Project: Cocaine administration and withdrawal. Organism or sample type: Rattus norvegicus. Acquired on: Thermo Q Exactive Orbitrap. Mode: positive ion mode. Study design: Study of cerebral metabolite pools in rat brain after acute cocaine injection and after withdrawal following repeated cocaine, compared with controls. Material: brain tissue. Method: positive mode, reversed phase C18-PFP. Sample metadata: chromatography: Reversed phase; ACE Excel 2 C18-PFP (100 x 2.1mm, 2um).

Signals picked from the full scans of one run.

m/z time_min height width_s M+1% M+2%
135.1 1.51 2.7e7 2 7 1
399.8 1.51 5.6e5 2 27 -
265.8 1.52 1.0e6 2 16 -
86.3 1.52 1.4e5 3 - -
132.2 1.53 2.5e7 2 6 -
262.8 1.53 7.8e5 2 13 22
262.0 1.54 1.5e5 2 - -
159.1 1.57 5.7e5 2 12 -
126.2 1.58 3.2e5 2 - -
310.2 1.58 3.0e5 6 21 6
455.9 1.58 1.6e5 3 - -
212.1 1.60 1.4e5 2 - -
294.1 1.60 4.0e6 2 13 3
180.2 1.60 6.6e5 2 17 5
371.1 1.62 5.1e5 2 20 4
288.1 1.62 3.4e5 2 17 -
96.1 1.63 1.9e5 10 - -
285.0 1.64 3.1e5 2 12 5
183.1 1.66 3.1e5 2 - -
198.1 1.68 3.7e5 2 18 8
285.1 1.69 2.1e5 2 - -
243.3 1.73 1.9e5 1 12 -
209.1 1.74 7.1e6 2 11 2
416.8 1.74 1.5e5 1 23 -
249.1 1.76 2.2e5 2 - -
186.1 1.79 1.4e5 19 - -
413.9 1.84 2.2e5 2 18 7
360.1 1.85 4.0e5 2 21 4
174.2 1.86 1.9e7 2 10 1
346.3 1.86 2.5e5 2 - -
173.4 1.87 1.9e6 2 - -
347.0 1.87 5.6e5 2 21 3
247.1 1.87 3.8e5 2 16 -
166.1 1.88 1.9e7 2 9 1
330.9 1.88 5.3e5 2 17 -
198.1 1.89 4.9e6 2 10 1
441.7 1.89 3.4e5 2 10 -
277.1 1.90 2.1e5 2 18 24
328.1 1.93 1.4e6 3 17 -
360.2 1.93 2.7e5 2 19 -
520.0 1.96 5.8e5 2 21 8
269.1 1.97 1.2e6 2 14 6
196.1 1.98 4.2e5 2 - -
96.1 1.98 3.1e5 4 - -
133.2 2.00 1.8e5 2 - -
451.6 2.01 1.6e5 2 - -
220.2 2.03 4.4e6 2 10 2
460.9 2.03 1.4e5 2 28 22
384.2 2.04 2.3e5 2 26 -
382.0 2.04 1.5e5 2 - -
374.3 2.05 1.4e5 2 - -
358.0 2.06 1.1e6 2 23 4
375.0 2.06 6.0e5 2 19 5
714.9 2.06 2.2e5 2 40 9
316.3 2.06 1.6e5 2 18 9
341.9 2.06 1.7e5 3 19 10
189.1 2.08 1.7e5 2 14 -
96.1 2.08 1.9e5 5 - -
212.1 2.08 1.5e5 2 - -
438.9 2.09 1.8e5 2 - -
418.1 2.09 1.5e5 3 - -
469.4 2.13 9.2e5 2 - -
625.5 2.13 5.3e5 2 - -
375.8 2.13 2.2e5 2 8 5
403.1 2.13 1.9e5 2 30 9
357.9 2.14 1.8e5 2 16 -
162.1 2.15 1.6e5 2 - -
227.2 2.18 2.0e5 7 - -
501.2 2.18 1.5e5 2 25 13
367.1 2.20 1.0e6 2 20 4
95.8 2.20 2.3e5 3 - -
210.2 2.21 1.6e7 2 12 2
419.0 2.21 7.0e5 2 27 6
404.9 2.21 2.6e5 2 28 -
418.1 2.21 1.8e5 2 - -
196.2 2.22 7.1e5 2 12 -
413.9 2.22 4.0e5 2 36 -
399.9 2.22 3.2e5 2 - -
205.1 2.23 3.7e7 2 11 1
408.9 2.23 2.4e6 2 19 4
188.2 2.23 2.4e5 2 - -
288.2 2.23 2.3e5 2 23 -
816.7 2.23 1.8e5 2 33 -
256.1 2.25 4.1e5 2 11 -
316.2 2.30 1.5e5 2 21 -
459.6 2.30 3.6e5 2 3 -
612.3 2.30 1.9e5 2 8 -
367.9 2.31 1.4e5 3 - -
130.2 2.35 3.0e6 2 9 -
626.1 2.44 1.9e5 2 24 9
300.1 2.46 4.6e5 2 15 4
114.2 2.46 4.2e5 2 13 -
477.2 2.47 3.1e5 2 - -
240.9 2.47 2.3e5 3 14 -
794.4 2.47 1.9e5 2 - -
224.1 2.47 5.6e5 2 16 -
596.2 2.47 5.1e5 2 - -
261.2 2.47 1.5e5 2 - -
354.1 2.49 2.0e5 2 18 -
571.5 2.49 2.0e5 2 18 -
96.0 2.50 2.4e5 9 - -
227.2 2.52 4.1e5 19 17 -
197.1 2.54 7.7e5 2 - -
198.1 2.54 2.4e5 2 24 -
536.3 2.55 2.4e5 3 - -
402.6 2.55 1.6e5 3 - -
416.1 2.55 4.8e5 2 24 10
552.7 2.55 3.3e5 3 - -
187.0 2.56 6.7e5 2 14 -
442.4 2.56 1.6e5 3 - -
169.2 2.57 8.6e6 2 - -
186.0 2.57 2.5e6 2 - -
170.2 2.57 2.0e6 2 13 -
359.0 2.57 5.3e5 2 - -
337.9 2.57 4.4e5 2 19 5
360.0 2.57 2.8e5 2 36 19
191.1 2.57 2.2e5 2 - -
433.0 2.57 2.2e5 3 25 -
363.3 2.57 2.2e5 2 - -
447.9 2.57 1.9e5 2 - -
448.9 2.57 1.4e5 2 - -
168.2 2.57 1.7e6 2 - -
336.8 2.57 1.0e6 3 - -
358.0 2.57 2.6e5 2 - -
432.4 2.57 1.6e5 2 - -
352.8 2.58 6.0e5 1 - -
351.8 2.58 1.9e5 1 - -
573.9 2.58 1.6e5 1 55 25
374.9 2.58 1.4e5 2 26 -
261.2 2.59 3.2e5 2 15 -
592.1 2.59 2.1e5 3 - -
444.7 2.59 2.0e5 2 22 -
185.1 2.59 6.6e6 3 - -
368.9 2.59 2.8e6 2 20 4
202.0 2.59 1.2e6 3 13 -
368.1 2.59 6.9e5 2 - -
385.4 2.59 4.2e5 2 - -
201.3 2.59 3.3e5 2 - -
390.9 2.59 2.7e5 2 21 17
207.2 2.59 1.7e5 2 16 -
592.5 2.59 1.6e5 3 - -
184.3 2.60 5.1e5 3 - -
531.6 2.60 2.1e5 4 - -
401.8 2.62 2.4e5 3 26 -
567.1 2.63 5.7e5 3 - -
453.9 2.63 1.8e5 3 - -
755.5 2.63 1.6e5 3 - -
415.7 2.64 2.9e6 2 19 3
357.1 2.64 1.8e6 2 19 4
413.9 2.64 3.9e5 2 - -
831.0 2.64 2.0e5 2 48 13
725.1 2.65 1.7e5 2 - -
235.2 2.66 5.8e5 2 17 3
344.2 2.66 4.8e5 2 17 3
627.8 2.67 2.5e5 3 24 -
529.6 2.67 1.6e5 2 - -
190.1 2.68 2.5e5 4 18 -
488.7 2.68 1.9e5 2 9 -
302.3 2.71 2.6e5 2 19 7
251.1 2.71 1.7e5 2 19 9
267.9 2.71 1.4e5 2 18 18
559.5 2.72 4.3e5 4 - -
449.8 2.72 2.2e5 1 - -
364.1 2.72 1.1e6 3 22 5
931.6 2.72 3.9e5 3 - -
200.1 2.73 4.7e7 2 10 -
202.1 2.73 1.4e7 2 9 1
362.0 2.73 3.0e6 3 19 -
398.7 2.73 1.4e6 2 34 -
400.7 2.73 6.6e5 2 29 22
699.0 2.74 5.8e5 3 - -
874.9 2.75 1.4e6 3 - -
525.5 2.75 1.3e6 2 - -
656.6 2.76 3.5e6 2 5 2
656.0 2.76 3.0e5 5 - -
660.4 2.76 2.2e5 3 48 18
669.9 2.76 1.5e5 3 - -
502.9 2.76 1.7e5 2 - -
495.7 2.77 4.7e5 3 - -
618.4 2.77 1.7e5 2 - -
166.0 2.78 3.2e5 7 - -
539.1 2.79 6.4e5 2 26 7
245.1 2.79 2.5e5 2 20 9
95.6 2.79 1.5e5 8 - -
740.3 2.80 3.2e5 2 15 -
739.9 2.80 7.9e5 2 - -
592.2 2.80 5.8e5 2 - -
536.1 2.80 1.6e5 5 - -
492.2 2.82 6.6e5 3 - -
652.3 2.82 1.8e5 4 - -
388.2 2.82 5.0e5 2 - -
655.7 2.82 3.7e5 3 - -
648.1 2.83 2.9e5 2 10 -
486.5 2.83 2.8e5 3 7 4
970.1 2.83 2.0e5 3 35 -
550.3 2.83 1.8e5 3 22 -
454.4 2.83 1.5e5 2 11 -
510.0 2.84 9.9e5 2 - -
698.6 2.84 2.2e5 2 26 -
605.6 2.84 1.5e5 3 16 -
